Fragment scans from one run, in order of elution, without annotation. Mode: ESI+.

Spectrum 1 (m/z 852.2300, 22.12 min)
207.0927 [9]
237.1107 [100]
238.0311 [56]
239.0305 [80]
240.0693 [21]
311.1804 [10]
312.1383 [10]
313.1201 [10]
355.0449 [7]
357.0937 [10]
371.1709 [10]
372.0795 [7]
373.1388 [14]
431.1823 [10]
447.1102 [13]
448.1613 [8]
792.6045 [20]
793.6850 [16]

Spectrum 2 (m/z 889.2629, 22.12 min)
97.1129 [29]
119.0290 [26]
204.7575 [26]
227.9618 [26]
246.2415 [30]
376.6751 [26]
382.3514 [33]
468.5493 [27]
506.3619 [47]
569.6547 [29]
599.1766 [28]
605.2986 [37]
617.3762 [32]
649.0860 [28]
774.3045 [32]
834.2258 [28]
870.6207 [100]
871.6146 [36]

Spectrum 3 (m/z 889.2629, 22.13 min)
506.3041 [14]
555.2840 [5]
604.3687 [7]
605.3745 [8]
752.7415 [4]
804.3456 [6]
807.5742 [100]
808.4138 [5]
829.5546 [32]
830.5366 [6]
831.5352 [6]
853.5281 [7]
870.6044 [26]
871.6479 [16]

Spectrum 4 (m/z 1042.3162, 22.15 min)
149.0453 [21]
163.0610 [45]
181.0715 [7]
207.0328 [6]
221.0849 [22]
225.0436 [16]
237.0801 [100]
239.0958 [5]
281.0520 [30]
285.0107 [6]
299.0625 [18]
311.0989 [25]
327.0941 [11]
341.0187 [22]
355.0708 [23]
359.0298 [14]
415.0378 [9]
429.0894 [6]

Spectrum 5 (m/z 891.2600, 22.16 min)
154.9388 [4]
184.0736 [100]
185.0738 [5]
195.2344 [6]
283.2662 [5]
367.7766 [5]
445.8801 [4]
475.7987 [6]
525.9979 [4]
650.5880 [43]
774.5756 [29]
799.2607 [5]

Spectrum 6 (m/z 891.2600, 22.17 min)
184.1682 [6]
806.6176 [5]
807.9734 [4]
808.8358 [8]
809.6801 [5]
830.8253 [4]
832.5784 [6]
833.7982 [100]
879.9924 [6]

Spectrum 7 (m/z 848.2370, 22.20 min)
207.0062 [6]
237.0170 [100]
311.0670 [16]
355.0338 [17]
371.0587 [21]
385.0483 [7]
429.1253 [6]
445.0421 [5]
459.0840 [9]
502.9980 [6]

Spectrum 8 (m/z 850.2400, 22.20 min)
237.0800 [100]
238.0806 [25]
239.0765 [22]
311.0990 [4]
355.0711 [4]

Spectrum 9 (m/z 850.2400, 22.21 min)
207.1044 [6]
237.0639 [100]
238.0592 [30]
239.0513 [31]
311.1254 [11]
312.1699 [5]
313.1469 [6]
355.0453 [12]
356.0922 [6]
357.0416 [9]
371.0916 [11]
372.1616 [9]
373.0851 [11]
387.0931 [4]
459.1135 [5]
461.1711 [6]
790.6157 [10]
791.7451 [4]

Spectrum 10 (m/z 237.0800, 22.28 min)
104.0596 [66]
105.1078 [12]
123.0290 [5]
135.1453 [4]
153.1443 [4]
173.2178 [4]
177.1516 [16]
179.1424 [16]
181.1954 [8]
195.2307 [6]
219.0536 [100]
220.0262 [9]

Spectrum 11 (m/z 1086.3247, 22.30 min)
267.1328 [14]
300.0018 [7]
355.1428 [60]
356.0275 [10]
371.2142 [7]
429.1720 [41]
430.1002 [7]
445.1086 [10]
503.1604 [12]
504.2282 [9]
668.4454 [13]
848.8984 [12]
1002.9716 [9]
1004.4551 [10]
1037.4305 [29]
1038.3153 [100]
1051.5195 [18]
1052.5581 [27]

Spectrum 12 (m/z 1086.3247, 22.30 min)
324.9552 [6]
341.1372 [14]
355.1941 [47]
369.1142 [6]
429.1899 [35]
445.1036 [16]
503.1484 [15]
577.2324 [12]
666.7048 [6]
676.0512 [6]
1001.8493 [6]
1003.7286 [19]
1020.3915 [9]
1036.3584 [31]
1037.2764 [100]
1051.4580 [14]
1067.8833 [7]
1068.7230 [7]

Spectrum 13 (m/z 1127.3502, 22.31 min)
461.2739 [17]
810.3414 [75]
945.7386 [45]
1012.5261 [55]
1033.4481 [24]
1065.7537 [37]
1070.7780 [58]
1074.7330 [55]
1077.7886 [14]
1078.8744 [16]
1086.7932 [25]
1090.6108 [46]
1110.8251 [100]

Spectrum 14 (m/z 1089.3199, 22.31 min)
342.0992 [11]
356.1104 [26]
358.0712 [9]
370.8962 [10]
431.0392 [11]
506.2001 [8]
521.2080 [8]
576.9154 [14]
579.8629 [9]
741.5190 [9]
799.6276 [11]
1031.7361 [12]
1038.1421 [10]
1039.2871 [29]
1040.3070 [100]
1045.5923 [9]
1053.6371 [17]
1054.3413 [19]

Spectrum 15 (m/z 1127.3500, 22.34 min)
322.9453 [16]
573.6777 [34]
765.6660 [25]
778.6584 [34]
810.2526 [38]
833.8310 [33]
842.8249 [68]
912.2007 [13]
923.6783 [60]
1067.5709 [20]
1068.9829 [54]
1074.8823 [46]
1075.8745 [63]
1077.4983 [31]
1089.6208 [15]
1106.2797 [57]
1109.1678 [91]
1110.0576 [100]

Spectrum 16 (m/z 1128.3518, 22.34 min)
334.2917 [26]
336.2053 [24]
481.2893 [27]
505.2016 [100]
577.2938 [19]
610.5663 [36]
692.5748 [20]
759.4910 [28]
809.5785 [32]
895.9057 [36]
947.8042 [25]
999.1799 [40]
1040.8735 [79]
1045.4724 [52]
1081.1467 [31]
1093.9032 [57]
1112.4802 [39]
1113.3275 [79]

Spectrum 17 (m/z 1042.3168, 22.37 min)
149.0453 [20]
163.0610 [42]
181.0717 [7]
207.0330 [6]
221.0851 [20]
225.0436 [13]
237.0801 [100]
253.0749 [7]
281.0520 [28]
285.0107 [6]
299.0624 [18]
311.0989 [24]
327.0942 [14]
341.0186 [26]
355.0709 [25]
359.0297 [15]
415.0379 [8]
429.0902 [8]

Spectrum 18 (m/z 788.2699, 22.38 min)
184.0737 [76]
237.0799 [100]
311.0983 [4]

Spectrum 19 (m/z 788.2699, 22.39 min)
184.0447 [26]
207.0408 [8]
237.0651 [100]
311.0638 [15]
355.1448 [9]
371.0755 [13]
385.1106 [6]
429.0486 [5]
445.0703 [8]
459.1140 [5]
533.0690 [6]

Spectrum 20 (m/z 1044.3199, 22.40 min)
355.1118 [5]
429.1796 [8]
431.1899 [6]
503.1296 [7]
504.1395 [6]
505.2370 [9]
727.2722 [5]
949.1583 [13]
994.1420 [13]
995.2734 [100]

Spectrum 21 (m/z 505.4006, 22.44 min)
281.0376 [13]
282.0907 [9]
283.0177 [18]
283.9897 [5]
299.0314 [6]
320.0305 [5]
417.1905 [12]
418.0640 [5]
419.6718 [8]
421.0589 [6]
443.0882 [6]
445.3062 [14]
447.2042 [10]
469.5386 [5]
487.3733 [48]
488.3191 [19]
497.0006 [100]
505.4046 [84]

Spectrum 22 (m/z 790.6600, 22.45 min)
262.2472 [32]
264.2408 [9]
610.5741 [100]
612.5919 [10]
628.5739 [34]

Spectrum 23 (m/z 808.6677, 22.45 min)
106.0371 [6]
184.0737 [100]
185.0770 [19]
186.0781 [19]
198.0892 [22]
262.2544 [19]
311.2951 [6]
377.9151 [6]
465.1945 [6]
480.9919 [6]
509.7802 [7]
545.9178 [6]
625.5746 [46]
672.3871 [7]
719.5372 [6]
749.5696 [17]
790.2050 [6]
790.4633 [11]

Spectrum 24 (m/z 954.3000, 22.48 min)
163.0609 [4]
223.0643 [5]
237.0799 [100]
238.0804 [26]
239.0763 [19]
311.0987 [5]

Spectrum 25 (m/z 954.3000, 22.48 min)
237.0913 [10]
904.4219 [29]
905.2864 [100]

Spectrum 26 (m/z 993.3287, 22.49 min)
441.3121 [29]
661.4949 [26]
692.1030 [37]
796.8137 [26]
846.8566 [46]
850.7643 [31]
896.9518 [31]
905.1631 [35]
907.7057 [59]
908.6255 [32]
930.6968 [34]
933.3213 [50]
935.8818 [41]
966.8720 [28]
974.9783 [100]
975.6714 [67]
976.6388 [55]
982.1324 [68]

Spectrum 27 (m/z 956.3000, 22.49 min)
163.0607 [5]
223.0643 [5]
237.0800 [100]
238.0806 [42]
239.0765 [50]
240.0773 [8]
313.0970 [5]

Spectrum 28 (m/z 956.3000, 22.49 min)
237.0818 [6]
239.0927 [4]
905.7380 [7]
906.5414 [25]
907.2790 [100]

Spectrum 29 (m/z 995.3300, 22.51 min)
360.1230 [19]
493.3749 [41]
549.3664 [15]
670.2559 [30]
677.4253 [30]
697.3723 [16]
741.5056 [70]
837.7601 [20]
900.1286 [100]
909.6954 [34]
910.6866 [21]
918.4432 [49]
935.0320 [61]
936.5952 [70]
957.3983 [74]
959.1542 [49]
964.3546 [20]
977.9247 [60]

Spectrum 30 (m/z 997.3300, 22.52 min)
341.1891 [19]
519.2894 [19]
676.4875 [18]
686.8708 [30]
723.3184 [17]
821.6241 [17]
836.2839 [20]
837.7651 [21]
847.5002 [41]
881.5886 [34]
913.7008 [48]
930.0511 [23]
939.5530 [46]
940.1562 [81]
948.3167 [46]
955.0554 [100]
961.6252 [61]
978.8654 [28]

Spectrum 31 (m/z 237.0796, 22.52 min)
111.0758 [7]
123.1099 [11]
138.0685 [6]
140.0812 [13]
152.1412 [6]
159.1802 [16]
177.1533 [13]
181.1151 [6]
193.0310 [5]
218.2183 [12]
219.2648 [100]
220.2151 [29]
223.1466 [7]

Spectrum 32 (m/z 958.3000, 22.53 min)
237.0639 [4]
239.0585 [5]
907.7267 [8]
908.5274 [29]
909.2742 [100]
958.3132 [98]

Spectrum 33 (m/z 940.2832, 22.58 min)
207.0334 [4]
237.0185 [100]
311.0309 [14]
340.9974 [4]
355.0955 [9]
371.0280 [15]
385.0492 [6]
429.1474 [5]
445.1071 [6]
459.0884 [7]
533.1006 [7]
607.0982 [10]
681.2209 [5]
796.7859 [4]
855.6798 [5]
890.6955 [4]
891.3325 [7]

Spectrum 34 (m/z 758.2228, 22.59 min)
147.0662 [18]
149.0454 [55]
207.0332 [9]
221.0851 [49]
225.0437 [26]
239.0959 [13]
266.9999 [7]
281.0522 [100]
285.0106 [11]
299.0627 [59]
326.9670 [12]
341.0190 [73]
344.9774 [15]
355.0711 [44]
359.0298 [44]
415.0383 [54]
429.0901 [17]
475.0051 [7]

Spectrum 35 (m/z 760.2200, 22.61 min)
147.0661 [28]
149.0453 [79]
221.0851 [57]
225.0437 [30]
281.0522 [100]
282.0526 [40]
283.0494 [46]
299.0626 [62]
301.0602 [29]
341.0189 [59]
342.0194 [29]
343.0167 [48]
355.0710 [34]
357.0688 [28]
359.0298 [37]
361.0275 [29]
415.0382 [33]
417.0360 [45]

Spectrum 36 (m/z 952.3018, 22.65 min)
237.0587 [13]
681.1732 [5]
902.3574 [11]
903.2557 [100]

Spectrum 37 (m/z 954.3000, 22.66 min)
163.0609 [4]
223.0636 [5]
237.0799 [100]
238.0806 [24]
239.0765 [17]
311.0996 [5]

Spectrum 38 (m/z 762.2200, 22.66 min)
281.0410 [63]
282.0597 [51]
283.0763 [86]
284.0388 [29]
285.1257 [16]
299.0023 [14]
301.0340 [17]
343.0271 [15]
357.1127 [17]
429.0776 [17]
430.1155 [32]
431.0920 [62]
432.1125 [37]
433.1201 [26]
504.1760 [40]
505.1447 [100]
506.1473 [83]
507.1169 [77]

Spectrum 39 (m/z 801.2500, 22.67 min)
184.0185 [100]
185.1086 [16]
782.6216 [17]
783.6386 [11]

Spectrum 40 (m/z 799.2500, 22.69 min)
184.0182 [100]
739.5850 [11]
781.6819 [20]

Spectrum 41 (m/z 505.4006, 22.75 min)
221.0965 [5]
253.0180 [4]
281.1021 [15]
282.1140 [9]
283.0147 [24]
299.0501 [5]
371.0258 [4]
375.2443 [4]
417.0048 [10]
445.2107 [9]
447.2125 [9]
459.2548 [4]
469.2151 [6]
487.3984 [33]
488.3868 [16]
496.2618 [4]
497.0389 [100]
505.3981 [69]

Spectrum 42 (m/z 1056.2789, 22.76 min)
266.9612 [33]
268.9456 [19]
281.0467 [25]
283.1442 [17]
324.9694 [48]
340.9834 [34]
355.0566 [94]
371.0784 [100]
429.0724 [77]
445.0779 [84]
502.9814 [24]
774.6530 [20]
800.7409 [18]
971.4823 [30]
996.4887 [39]
998.4177 [25]
1020.7012 [20]
1038.7478 [36]

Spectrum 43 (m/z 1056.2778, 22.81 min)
267.0412 [40]
355.1531 [100]
357.0288 [43]
371.2350 [73]
372.1641 [51]
429.2302 [53]
430.2416 [24]
431.1453 [54]
445.2460 [49]
446.1070 [29]
447.2377 [26]
503.1035 [57]
521.1264 [32]
522.1785 [42]
728.5634 [26]
1009.4421 [37]
1025.8273 [31]
1040.1638 [53]

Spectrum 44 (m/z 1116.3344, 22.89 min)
237.0347 [8]
355.0233 [9]
356.1494 [5]
429.1143 [7]
430.0557 [6]
503.1388 [6]
504.1041 [8]
577.1905 [4]
1022.0110 [13]
1067.4659 [18]
1068.3137 [100]

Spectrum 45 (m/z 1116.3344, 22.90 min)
237.0210 [8]
355.0403 [14]
429.0639 [12]
503.1006 [15]
577.1280 [6]
799.2906 [4]
1021.3368 [7]
1066.0138 [7]
1067.2389 [100]

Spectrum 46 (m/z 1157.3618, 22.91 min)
504.2866 [48]
507.3816 [100]
630.4716 [35]
739.6017 [39]
823.9843 [98]
824.8436 [32]
838.7203 [39]
876.6702 [39]
899.6440 [38]
944.8398 [62]
996.9308 [83]
1025.7064 [61]
1056.6075 [57]
1098.7162 [56]
1100.2874 [98]
1101.0740 [41]
1128.7605 [46]
1140.3159 [88]

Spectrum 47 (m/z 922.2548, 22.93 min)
207.0552 [6]
237.0200 [100]
281.0175 [5]
311.0646 [16]
341.0133 [5]
355.0665 [10]
371.0566 [12]
385.0763 [5]
429.0236 [10]
445.1015 [11]
459.0844 [6]
503.0601 [4]
519.0828 [6]
533.1666 [5]
607.1202 [9]

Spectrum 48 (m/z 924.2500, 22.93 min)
223.0642 [4]
237.0799 [100]
238.0805 [25]
239.0764 [21]
311.0987 [5]

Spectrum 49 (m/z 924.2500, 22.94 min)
207.1596 [6]
237.0565 [100]
238.0427 [31]
239.0648 [23]
311.1429 [11]
312.1416 [5]
355.1304 [7]
357.0458 [5]
371.0900 [10]
373.1703 [6]
385.2521 [4]
429.1243 [7]
430.1690 [5]
431.0624 [6]
447.2169 [6]
521.1394 [5]
533.1987 [4]
609.1594 [6]

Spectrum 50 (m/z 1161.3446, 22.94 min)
281.1299 [6]
355.1118 [36]
356.1184 [7]
357.0837 [15]
371.1749 [5]
429.0732 [28]
430.1074 [14]
431.2037 [12]
503.0956 [7]
504.1438 [14]
505.1285 [8]
786.3689 [6]
810.5980 [5]
1077.0785 [6]
1111.3271 [7]
1113.1993 [100]
1127.3440 [43]
1129.9559 [6]

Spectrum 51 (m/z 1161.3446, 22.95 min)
269.0740 [6]
281.0060 [4]
341.0472 [9]
355.1314 [11]
356.1257 [23]
371.1365 [7]
429.1684 [33]
430.1103 [24]
445.1543 [5]
503.1343 [9]
504.1551 [8]
651.2234 [4]
668.4003 [6]
1028.4658 [5]
1095.3168 [7]
1111.3550 [37]
1112.2225 [100]
1126.1886 [38]

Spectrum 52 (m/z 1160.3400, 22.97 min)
265.0121 [8]
281.0516 [26]
340.9150 [10]
355.0975 [46]
429.1063 [61]
445.1192 [12]
503.0588 [22]
577.1494 [6]
613.0779 [5]
1097.7767 [6]
1109.6886 [14]
1111.1582 [100]
1125.3167 [38]

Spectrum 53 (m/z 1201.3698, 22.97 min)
621.4043 [22]
835.9096 [84]
837.8411 [49]
973.7965 [36]
996.8071 [21]
1084.7147 [79]
1086.6383 [11]
1106.5699 [40]
1117.6373 [50]
1119.7272 [26]
1143.0289 [100]
1150.8138 [34]
1157.4677 [29]
1161.7156 [37]

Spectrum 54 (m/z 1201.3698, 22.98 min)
355.1274 [29]
780.6059 [32]
838.7721 [41]
839.8116 [56]
852.7106 [30]
955.2612 [31]
1025.7565 [31]
1046.7864 [84]
1051.5132 [38]
1056.9379 [33]
1116.8413 [55]
1141.7231 [51]
1142.6112 [100]
1143.9838 [30]
1157.6581 [34]
1160.1486 [37]
1176.7941 [45]
1184.1451 [43]

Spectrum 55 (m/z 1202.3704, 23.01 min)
837.0039 [16]
838.7806 [36]
876.4219 [55]
922.8710 [44]
925.8419 [55]
980.3173 [90]
1055.2301 [51]
1057.2008 [52]
1081.2040 [81]
1136.4373 [62]
1146.9412 [71]
1154.8798 [39]
1187.0277 [100]

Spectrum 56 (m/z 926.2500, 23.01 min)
237.0800 [100]
238.0805 [44]
239.0766 [49]
240.0778 [9]
311.0988 [4]
313.0963 [4]

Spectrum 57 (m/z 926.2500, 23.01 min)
207.1587 [7]
237.0874 [100]
238.0737 [42]
239.0611 [50]
240.1377 [13]
241.1109 [7]
311.2066 [10]
312.3408 [7]
313.1792 [8]
357.2261 [11]
371.2879 [5]
373.2187 [11]
431.1641 [11]
432.2172 [7]
447.1745 [5]
449.2694 [5]
461.1188 [6]
893.2840 [7]

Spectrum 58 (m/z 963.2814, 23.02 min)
254.2722 [18]
664.3001 [5]
746.3995 [4]
813.8231 [6]
835.1946 [10]
836.0004 [15]
836.8036 [12]
877.4406 [6]
905.7073 [8]
926.7468 [6]
927.8954 [38]
929.0643 [9]
933.8599 [6]
944.9393 [13]
945.8683 [100]
946.7252 [33]
947.6994 [7]

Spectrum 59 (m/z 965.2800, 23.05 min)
453.9421 [22]
665.5251 [55]
760.4575 [19]
791.1210 [22]
792.6195 [24]
824.9888 [21]
837.7886 [31]
851.6385 [24]
860.7146 [32]
880.9618 [28]
905.9131 [18]
920.9137 [24]
922.0717 [21]
928.9050 [22]
929.6694 [88]
947.0174 [18]
947.7922 [100]
948.7850 [41]

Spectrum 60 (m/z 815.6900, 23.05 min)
184.0789 [100]
185.0475 [27]
186.0601 [10]
796.6754 [5]
797.7207 [28]

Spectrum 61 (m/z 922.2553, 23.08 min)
207.0670 [6]
237.0504 [100]
311.1328 [15]
355.0639 [13]
371.0941 [15]
385.2234 [7]
429.1515 [14]
445.1372 [10]
459.1333 [6]
533.2673 [4]
836.7457 [7]

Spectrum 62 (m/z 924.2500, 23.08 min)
223.0645 [5]
237.0800 [100]
238.0806 [24]
239.0765 [19]
311.0988 [5]

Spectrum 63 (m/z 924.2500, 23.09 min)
207.0877 [6]
237.0357 [100]
238.0352 [32]
239.0638 [23]
311.1062 [13]
312.1523 [4]
313.1351 [6]
355.1025 [10]
356.1310 [6]
357.1064 [6]
371.1274 [11]
373.0547 [6]
429.1224 [10]
430.0656 [4]
431.1263 [8]
445.1111 [5]
461.2040 [4]
891.3567 [7]

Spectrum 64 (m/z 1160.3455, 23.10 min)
355.3629 [26]
357.0932 [46]
371.1701 [65]
429.5165 [30]
430.1657 [27]
504.9694 [24]
825.9836 [59]
835.7700 [24]
940.1962 [35]
982.2948 [35]
1039.2792 [20]
1057.6248 [28]
1077.7782 [78]
1111.5483 [57]
1112.8134 [100]
1113.4625 [54]
1127.5612 [20]
1153.8627 [62]

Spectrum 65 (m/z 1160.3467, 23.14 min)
268.0856 [34]
489.1162 [33]
771.6571 [65]
772.6508 [100]
781.5828 [36]
810.6099 [73]
812.7870 [56]
813.8566 [35]
826.7238 [48]
876.6901 [32]
956.3373 [38]
1020.9292 [46]
1101.4275 [44]
1112.4198 [64]
1123.5439 [46]
1125.6726 [59]
1143.7369 [75]
1151.6810 [36]

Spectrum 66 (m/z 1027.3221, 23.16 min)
163.0610 [4]
207.0694 [4]
223.0645 [6]
237.0801 [100]
238.0808 [26]
239.0767 [17]
311.0990 [6]

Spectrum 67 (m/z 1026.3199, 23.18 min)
237.1403 [12]
756.2520 [6]
977.6720 [44]
978.3929 [100]
979.0972 [27]

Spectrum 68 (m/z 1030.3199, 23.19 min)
163.0606 [5]
223.0644 [6]
237.0797 [100]
238.0802 [41]
239.0761 [39]
240.0778 [6]
311.0984 [4]

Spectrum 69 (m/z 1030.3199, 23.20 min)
237.0462 [6]
980.1723 [58]
981.2127 [100]

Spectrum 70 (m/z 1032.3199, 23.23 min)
163.0608 [4]
223.0647 [7]
225.0595 [5]
237.0800 [100]
238.0806 [52]
239.0763 [73]
240.0778 [19]
241.0729 [7]

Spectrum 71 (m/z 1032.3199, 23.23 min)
237.0825 [6]
238.1370 [5]
239.1210 [5]
980.7673 [4]
981.8520 [31]
982.5208 [100]
983.3734 [74]

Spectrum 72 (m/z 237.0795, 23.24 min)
104.0895 [41]
111.0968 [10]
113.0482 [18]
138.1658 [21]
153.1059 [12]
158.9581 [14]
175.0979 [4]
177.1449 [13]
179.1434 [33]
180.2086 [14]
191.2204 [6]
195.1306 [11]
219.1384 [100]
220.1670 [29]

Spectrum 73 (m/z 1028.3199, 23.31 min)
163.0608 [5]
207.0686 [4]
223.0643 [6]
237.0797 [100]
238.0804 [22]
239.0761 [17]
311.0987 [6]

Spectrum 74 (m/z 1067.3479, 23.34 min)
956.5477 [12]
1011.5844 [30]
1012.5580 [100]

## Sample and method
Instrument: LTQ Velos ETD
Run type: pooled QC
Method: lipidomics LC-MS/MS positive mode
Title: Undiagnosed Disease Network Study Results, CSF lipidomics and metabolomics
